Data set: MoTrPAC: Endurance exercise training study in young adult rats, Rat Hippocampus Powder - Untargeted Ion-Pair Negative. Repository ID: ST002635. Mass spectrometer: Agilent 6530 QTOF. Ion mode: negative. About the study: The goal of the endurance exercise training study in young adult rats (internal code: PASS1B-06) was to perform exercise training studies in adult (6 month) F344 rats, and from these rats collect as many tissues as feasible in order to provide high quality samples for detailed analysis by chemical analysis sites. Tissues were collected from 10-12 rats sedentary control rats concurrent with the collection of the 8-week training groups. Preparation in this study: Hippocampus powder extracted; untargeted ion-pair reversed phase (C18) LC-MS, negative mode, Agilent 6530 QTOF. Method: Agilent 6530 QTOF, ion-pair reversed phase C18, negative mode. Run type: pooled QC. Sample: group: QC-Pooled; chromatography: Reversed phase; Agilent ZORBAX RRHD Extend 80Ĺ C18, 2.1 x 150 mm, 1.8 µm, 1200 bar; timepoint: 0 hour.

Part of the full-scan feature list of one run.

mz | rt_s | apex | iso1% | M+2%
474.981 | 421 | 1.1e3 | - | -
693.985 | 421 | 1.0e3 | - | -
723.971 | 421 | 1.0e3 | - | -
1165.023 | 421 | 9.7e2 | - | -
210.911 | 422 | 2.4e3 | - | -
96.970 | 422 | 2.0e3 | - | -
596.008 | 422 | 1.9e3 | - | -
1037.931 | 422 | 1.7e3 | - | -
486.050 | 422 | 1.7e3 | - | -
362.988 | 422 | 1.3e3 | - | -
350.041 | 422 | 1.3e3 | - | -
938.024 | 422 | 1.1e3 | - | -
512.914 | 422 | 1.1e3 | - | -
611.974 | 422 | 1.0e3 | - | -
656.049 | 422 | 9.6e2 | - | -
550.111 | 423 | 3.6e3 | - | -
553.993 | 423 | 1.4e3 | - | -
410.063 | 423 | 1.1e3 | - | -
572.094 | 423 | 1.1e3 | - | -
459.028 | 423 | 1.0e3 | - | -
496.960 | 424 | 1.2e3 | - | -
508.029 | 424 | 1.2e3 | - | -
341.005 | 425 | 1.5e3 | - | -
630.934 | 425 | 9.9e2 | - | -
672.259 | 427 | 1.6e3 | 41 | -
229.012 | 428 | 4.6e3 | - | -
894.050 | 428 | 2.8e3 | 40 | -
991.168 | 428 | 2.2e3 | - | -
930.054 | 428 | 2.1e3 | - | -
1086.135 | 428 | 1.6e3 | - | -
1028.028 | 428 | 1.2e3 | - | -
1108.118 | 428 | 1.1e3 | - | -
906.136 | 429 | 3.6e3 | 42 | 23
328.937 | 429 | 2.7e3 | - | -
468.130 | 429 | 2.7e3 | 23 | -
914.101 | 429 | 2.3e3 | - | -
812.044 | 429 | 2.1e3 | 33 | -
908.067 | 429 | 1.7e3 | - | -
880.034 | 429 | 1.5e3 | - | -
976.045 | 429 | 1.1e3 | - | -
319.045 | 429 | 1.0e3 | - | -
1138.622 | 429 | 9.8e2 | 79 | -
698.079 | 430 | 3.6e3 | 48 | 47
1012.632 | 430 | 2.9e3 | - | -
954.616 | 430 | 2.5e3 | - | -
832.099 | 430 | 2.4e3 | 21 | -
1064.625 | 430 | 2.4e3 | 64 | -
982.151 | 430 | 2.1e3 | 40 | -
818.057 | 430 | 2.1e3 | - | -
820.090 | 430 | 1.9e3 | - | -
916.035 | 430 | 1.2e3 | - | -
798.027 | 430 | 1.2e3 | - | -
611.144 | 430 | 1.1e3 | - | -
655.995 | 430 | 1.1e3 | - | -
1066.125 | 430 | 1.0e3 | - | -
1131.233 | 430 | 9.9e2 | 58 | -
638.025 | 431 | 3.0e3 | - | -
601.079 | 431 | 2.7e3 | 59 | -
652.046 | 431 | 2.5e3 | - | -
612.068 | 431 | 1.7e3 | - | -
1071.627 | 431 | 1.6e3 | 67 | -
864.124 | 431 | 1.3e3 | 53 | -
809.154 | 431 | 1.3e3 | - | -
932.632 | 432 | 4.5e3 | 87 | -
576.031 | 432 | 3.5e3 | - | -
408.012 | 432 | 1.4e3 | - | -
1013.137 | 433 | 2.6e3 | - | -
196.029 | 433 | 1.6e3 | - | -
955.116 | 433 | 1.5e3 | - | -
1013.634 | 433 | 1.5e3 | - | -
802.027 | 433 | 1.2e3 | - | -
859.133 | 433 | 1.1e3 | - | -
720.052 | 434 | 4.2e3 | - | -
1015.639 | 434 | 2.5e3 | 96 | -
726.042 | 434 | 2.0e3 | - | -
783.065 | 434 | 1.9e3 | - | -
856.100 | 434 | 1.7e3 | - | -
578.026 | 434 | 1.6e3 | - | -
962.597 | 434 | 1.5e3 | - | -
804.042 | 434 | 1.5e3 | - | -
842.073 | 434 | 1.4e3 | - | -
766.087 | 434 | 1.3e3 | - | -
1065.628 | 434 | 1.3e3 | - | -
99.926 | 434 | 1.2e3 | - | -
826.106 | 434 | 1.1e3 | - | -
902.093 | 434 | 1.0e3 | - | -
952.139 | 435 | 1.8e3 | - | -
722.058 | 435 | 1.3e3 | - | -
508.108 | 435 | 1.1e3 | - | -
322.045 | 436 | 4.1e3 | - | -
1177.160 | 436 | 1.2e3 | 76 | -
881.046 | 436 | 1.1e3 | - | -
772.099 | 436 | 1.0e3 | - | -
747.080 | 437 | 4.0e3 | 45 | -
61.989 | 437 | 3.3e3 | - | -
692.112 | 437 | 1.9e3 | 45 | -
1023.101 | 437 | 1.7e3 | 75 | 48
603.049 | 437 | 1.7e3 | - | -
1141.107 | 437 | 1.1e3 | - | -
502.015 | 437 | 1.0e3 | - | -
645.096 | 438 | 4.5e3 | 31 | -
259.023 | 438 | 3.4e3 | - | -
1029.115 | 438 | 2.8e3 | 44 | -
1105.108 | 438 | 2.0e3 | 53 | -
358.947 | 438 | 1.7e3 | - | -
960.081 | 438 | 1.5e3 | 52 | -
566.105 | 439 | 1.4e3 | - | -
1092.111 | 439 | 1.1e3 | - | -
489.040 | 439 | 1.1e3 | - | -
667.076 | 439 | 1.1e3 | - | -
519.052 | 440 | 3.3e3 | - | -
604.056 | 440 | 2.6e3 | 31 | -
1064.069 | 440 | 1.4e3 | 74 | -
629.127 | 440 | 1.1e3 | - | -
1127.092 | 441 | 1.8e3 | 50 | -
966.096 | 441 | 1.5e3 | - | -
404.049 | 441 | 1.0e3 | - | -
720.057 | 442 | 1.2e3 | - | -
463.012 | 443 | 1.6e3 | - | -
422.997 | 443 | 1.5e3 | - | -
527.011 | 443 | 1.1e3 | - | -
119.948 | 443 | 1.0e3 | - | -
508.031 | 443 | 9.8e2 | - | -
134.895 | 444 | 1.2e3 | - | -
586.999 | 444 | 1.1e3 | - | -
498.984 | 444 | 1.0e3 | - | -
346.296 | 444 | 9.6e2 | - | -
505.000 | 445 | 1.7e3 | - | -
132.923 | 446 | 1.2e3 | - | -
914.101 | 446 | 1.2e3 | - | -
171.987 | 446 | 1.0e3 | - | -
552.064 | 447 | 1.6e3 | - | -
574.044 | 447 | 1.3e3 | - | -
103.004 | 449 | 2.7e3 | - | -
606.994 | 449 | 1.8e3 | - | -
489.041 | 449 | 1.7e3 | - | -
733.005 | 449 | 1.2e3 | - | -
601.105 | 449 | 9.7e2 | - | -
480.999 | 450 | 2.6e3 | - | -
465.000 | 450 | 1.5e3 | - | -
711.027 | 450 | 1.0e3 | - | -
229.011 | 451 | 2.2e3 | - | -
459.032 | 451 | 1.5e3 | - | -
59.015 | 451 | 1.4e3 | - | -
602.108 | 451 | 1.1e3 | - | -
536.096 | 451 | 9.9e2 | - | -
1024.004 | 452 | 3.8e3 | - | -
1051.948 | 452 | 2.3e3 | 39 | -
87.009 | 452 | 1.7e3 | - | -
584.977 | 452 | 1.4e3 | - | -
1008.009 | 452 | 1.3e3 | - | -
476.104 | 452 | 1.2e3 | - | -
350.110 | 453 | 1.9e3 | - | -
580.127 | 453 | 1.7e3 | - | -
187.982 | 455 | 2.1e3 | - | -
511.019 | 456 | 1.5e3 | - | -
463.011 | 456 | 1.3e3 | - | -
171.987 | 456 | 1.3e3 | - | -
497.005 | 457 | 1.1e3 | - | -
572.986 | 457 | 9.8e2 | - | -
141.019 | 458 | 9.7e2 | - | -
130.945 | 460 | 4.1e3 | - | -
116.929 | 460 | 3.6e3 | - | -
587.002 | 460 | 1.3e3 | - | -
115.921 | 460 | 1.3e3 | - | -
221.031 | 460 | 1.1e3 | - | -
454.175 | 460 | 1.0e3 | - | -
982.018 | 461 | 1.5e3 | - | -
132.924 | 461 | 1.4e3 | - | -
422.996 | 461 | 1.3e3 | - | -
511.026 | 461 | 1.0e3 | - | -
325.014 | 462 | 3.0e3 | - | -
585.044 | 462 | 2.6e3 | - | -
527.009 | 462 | 2.5e3 | - | -
438.994 | 462 | 2.4e3 | - | -
638.126 | 462 | 2.1e3 | 46 | -
489.038 | 462 | 2.0e3 | - | -
611.145 | 462 | 1.2e3 | - | -
660.110 | 462 | 1.1e3 | - | -
520.997 | 463 | 3.0e3 | - | -
445.011 | 463 | 2.4e3 | - | -
607.027 | 463 | 2.1e3 | - | -
603.001 | 463 | 1.8e3 | - | -
867.053 | 463 | 1.5e3 | - | -
214.182 | 463 | 1.5e3 | - | -
303.032 | 463 | 1.5e3 | - | -
496.192 | 463 | 1.2e3 | - | -
423.026 | 463 | 1.2e3 | - | -
563.059 | 463 | 1.1e3 | - | -
578.194 | 463 | 1.1e3 | - | -
259.023 | 464 | 4.2e3 | - | -
541.034 | 464 | 3.4e3 | - | -
358.945 | 464 | 1.3e3 | - | -
363.007 | 465 | 2.0e3 | - | -
733.015 | 465 | 1.8e3 | - | -
823.046 | 465 | 1.6e3 | - | -
639.003 | 465 | 1.2e3 | - | -
472.985 | 465 | 1.0e3 | - | -
584.993 | 465 | 1.0e3 | - | -
429.021 | 466 | 4.4e3 | - | -
96.970 | 466 | 3.3e3 | - | -
268.916 | 466 | 3.1e3 | - | -
168.991 | 466 | 2.2e3 | - | -
621.000 | 466 | 2.0e3 | - | -
801.061 | 466 | 1.5e3 | - | -
570.955 | 466 | 1.3e3 | - | -
652.951 | 466 | 1.1e3 | - | -
518.984 | 466 | 1.0e3 | - | -
924.990 | 466 | 1.0e3 | - | -
451.003 | 467 | 3.6e3 | - | -
548.095 | 467 | 1.8e3 | - | -
642.981 | 467 | 1.5e3 | - | -
78.960 | 467 | 1.2e3 | - | -
552.950 | 468 | 1.0e3 | - | -
338.989 | 469 | 1.8e3 | - | -
594.970 | 469 | 1.0e3 | - | -
775.040 | 470 | 1.8e3 | - | -
627.066 | 470 | 1.3e3 | - | -
702.136 | 470 | 1.2e3 | - | -
967.022 | 470 | 1.2e3 | - | -
865.071 | 470 | 1.1e3 | - | -
690.019 | 470 | 1.0e3 | - | -
612.983 | 470 | 1.0e3 | - | -
898.974 | 470 | 9.8e2 | - | -
605.041 | 471 | 4.0e3 | 19 | -
599.985 | 471 | 1.6e3 | - | -
427.014 | 471 | 1.6e3 | - | -
1121.052 | 471 | 1.5e3 | - | -
797.020 | 471 | 1.5e3 | - | -
536.992 | 471 | 1.4e3 | - | -
1046.991 | 471 | 1.2e3 | - | -
560.199 | 471 | 1.1e3 | - | -
442.985 | 471 | 1.1e3 | - | -
575.027 | 471 | 1.0e3 | - | -
449.057 | 472 | 4.1e3 | - | -
1185.059 | 472 | 3.5e3 | 36 | -
951.060 | 472 | 3.4e3 | 50 | -
1163.080 | 472 | 2.8e3 | 44 | 21
553.048 | 472 | 2.3e3 | - | -
511.036 | 472 | 2.2e3 | - | -
767.021 | 472 | 2.1e3 | - | -
706.993 | 472 | 2.1e3 | - | -
423.968 | 472 | 1.6e3 | - | -
946.008 | 472 | 1.3e3 | - | -
524.983 | 472 | 1.3e3 | - | -
907.095 | 472 | 1.2e3 | - | -
959.004 | 472 | 1.2e3 | - | -
627.020 | 472 | 1.1e3 | - | -
1135.021 | 472 | 1.1e3 | - | -
471.042 | 472 | 1.1e3 | - | -
1143.047 | 472 | 1.0e3 | - | -
929.076 | 473 | 4.7e3 | 22 | 16
691.028 | 473 | 3.9e3 | - | -
345.011 | 473 | 3.7e3 | - | -
420.999 | 473 | 3.5e3 | 18 | -
422.954 | 473 | 3.5e3 | - | -
1031.030 | 473 | 3.2e3 | - | -
1009.047 | 473 | 2.6e3 | - | -
1100.047 | 473 | 1.8e3 | - | -
502.999 | 473 | 1.8e3 | - | -
429.989 | 473 | 1.7e3 | - | -
492.985 | 473 | 1.4e3 | - | -
769.993 | 473 | 1.3e3 | - | -
520.977 | 473 | 1.2e3 | - | -
1037.044 | 473 | 1.2e3 | 39 | -
1113.043 | 473 | 1.2e3 | - | -
1122.031 | 473 | 1.1e3 | - | -
1033.039 | 473 | 9.7e2 | - | -
754.024 | 474 | 4.0e3 | - | -
789.005 | 474 | 2.0e3 | - | -
509.017 | 474 | 1.6e3 | - | -
1053.005 | 474 | 1.5e3 | - | -
748.006 | 474 | 1.4e3 | - | -
405.031 | 474 | 1.4e3 | - | -
1116.007 | 475 | 1.0e3 | - | -
1010.049 | 477 | 1.6e3 | - | -
1032.031 | 477 | 1.5e3 | - | -
708.020 | 478 | 4.4e3 | 24 | -
1078.021 | 478 | 3.1e3 | - | -
1093.032 | 478 | 2.5e3 | 52 | -
1019.049 | 478 | 1.7e3 | - | -
923.995 | 478 | 1.2e3 | - | -
420.972 | 478 | 1.2e3 | - | -
608.029 | 478 | 1.2e3 | - | -
1034.061 | 479 | 4.8e3 | 46 | -
517.001 | 479 | 4.4e3 | - | -
817.000 | 479 | 3.8e3 | 31 | -
717.020 | 479 | 3.3e3 | - | -
1071.052 | 479 | 2.7e3 | 59 | -
1065.045 | 479 | 2.7e3 | - | -
422.924 | 479 | 2.3e3 | - | -
1087.023 | 479 | 1.7e3 | - | -
268.897 | 479 | 1.5e3 | - | -
851.975 | 479 | 1.3e3 | - | -
769.972 | 479 | 1.3e3 | 38 | -
880.033 | 479 | 1.2e3 | - | -
992.038 | 479 | 1.1e3 | - | -
775.989 | 479 | 9.7e2 | - | -
1049.071 | 480 | 4.6e3 | 49 | 20
763.008 | 480 | 3.0e3 | - | -
1043.059 | 480 | 2.6e3 | - | -
1119.044 | 480 | 2.6e3 | 42 | -
910.058 | 480 | 2.3e3 | - | -
895.044 | 480 | 2.0e3 | - | -
1082.059 | 480 | 1.9e3 | - | -
847.980 | 480 | 1.7e3 | - | -
917.017 | 480 | 1.6e3 | - | -
1076.564 | 480 | 1.6e3 | 66 | -
1124.011 | 480 | 1.4e3 | - | -
810.984 | 480 | 1.3e3 | - | -
541.985 | 480 | 1.2e3 | - | -
1109.005 | 480 | 1.0e3 | - | -
532.011 | 481 | 4.0e3 | - | -
754.008 | 481 | 2.9e3 | - | -
1091.576 | 481 | 2.5e3 | 92 | -
1084.066 | 481 | 2.4e3 | - | -
749.041 | 481 | 2.3e3 | - | -
1139.021 | 481 | 2.2e3 | - | -
384.006 | 481 | 2.2e3 | - | -
461.944 | 481 | 2.0e3 | - | -
1099.075 | 481 | 1.9e3 | - | -
1126.033 | 481 | 1.9e3 | - | -
1148.018 | 481 | 1.6e3 | - | -
1102.562 | 481 | 1.6e3 | - | -
623.041 | 481 | 1.4e3 | - | -
770.022 | 482 | 1.4e3 | - | -
911.032 | 483 | 1.0e3 | - | -
733.083 | 484 | 3.1e3 | 35 | -
1103.123 | 484 | 2.7e3 | - | -
1134.128 | 484 | 2.3e3 | - | -
1148.101 | 484 | 2.1e3 | - | -
363.054 | 484 | 2.0e3 | - | -
384.032 | 484 | 2.0e3 | - | -
902.259 | 484 | 1.0e3 | - | -
754.061 | 485 | 2.5e3 | - | -
826.050 | 485 | 2.0e3 | 36 | -
1139.100 | 485 | 1.9e3 | 74 | -
818.057 | 485 | 1.6e3 | - | -
1154.110 | 485 | 1.3e3 | - | -
1155.096 | 485 | 1.2e3 | - | -
770.072 | 485 | 1.1e3 | - | -
845.065 | 485 | 1.1e3 | - | -
785.040 | 485 | 1.1e3 | - | -
708.070 | 485 | 1.0e3 | - | -
811.039 | 485 | 1.0e3 | - | -
447.028 | 486 | 3.3e3 | - | -
848.035 | 486 | 1.9e3 | - | -
867.047 | 486 | 1.9e3 | - | -
854.050 | 486 | 1.3e3 | - | -
791.053 | 487 | 1.2e3 | - | -
902.037 | 487 | 1.1e3 | - | -
699.073 | 488 | 2.1e3 | - | -
721.056 | 491 | 1.1e3 | - | -
658.262 | 500 | 1.1e3 | - | -
505.000 | 500 | 1.1e3 | - | -
116.929 | 501 | 1.6e3 | - | -
130.944 | 503 | 1.7e3 | - | -
61.989 | 505 | 3.9e3 | - | -
59.014 | 505 | 1.3e3 | - | -
422.998 | 505 | 1.0e3 | - | -
473.261 | 506 | 1.1e3 | - | -
670.093 | 508 | 2.1e3 | - | -
1118.083 | 508 | 1.6e3 | - | -
731.077 | 509 | 4.4e3 | - | -
1056.186 | 509 | 4.1e3 | 46 | -
1081.140 | 509 | 4.0e3 | 75 | -
1096.101 | 509 | 3.9e3 | 41 | -
1070.652 | 509 | 3.1e3 | - | -
900.126 | 509 | 3.0e3 | - | -
896.616 | 509 | 2.7e3 | 70 | -
516.051 | 509 | 1.9e3 | - | -
64.637 | 509 | 1.5e3 | - | -
54.501 | 509 | 1.3e3 | - | -
319.037 | 509 | 1.3e3 | - | -
1013.162 | 509 | 1.2e3 | - | -
65.884 | 509 | 1.1e3 | - | -
83.306 | 509 | 1.1e3 | - | -
348.061 | 510 | 4.6e3 | - | -
504.046 | 510 | 3.7e3 | - | -
368.038 | 510 | 2.5e3 | - | -
62.333 | 510 | 2.5e3 | - | -
792.089 | 510 | 1.8e3 | - | -
666.102 | 510 | 1.5e3 | - | -
83.185 | 510 | 1.5e3 | - | -
63.133 | 510 | 1.4e3 | - | -
814.075 | 510 | 1.4e3 | - | -
1054.198 | 510 | 1.4e3 | - | -
64.261 | 510 | 1.4e3 | - | -
410.055 | 510 | 1.3e3 | - | -
78.963 | 510 | 1.3e3 | - | -
62.972 | 510 | 1.1e3 | - | -
60.274 | 510 | 1.1e3 | - | -
65.397 | 510 | 1.0e3 | - | -
62.654 | 510 | 9.9e2 | - | -
65.151 | 510 | 9.8e2 | - | -
1059.157 | 511 | 3.6e3 | 92 | -
60.116 | 511 | 3.2e3 | - | -
59.854 | 511 | 3.1e3 | - | -
59.802 | 511 | 2.8e3 | - | -
79.268 | 511 | 2.8e3 | - | -
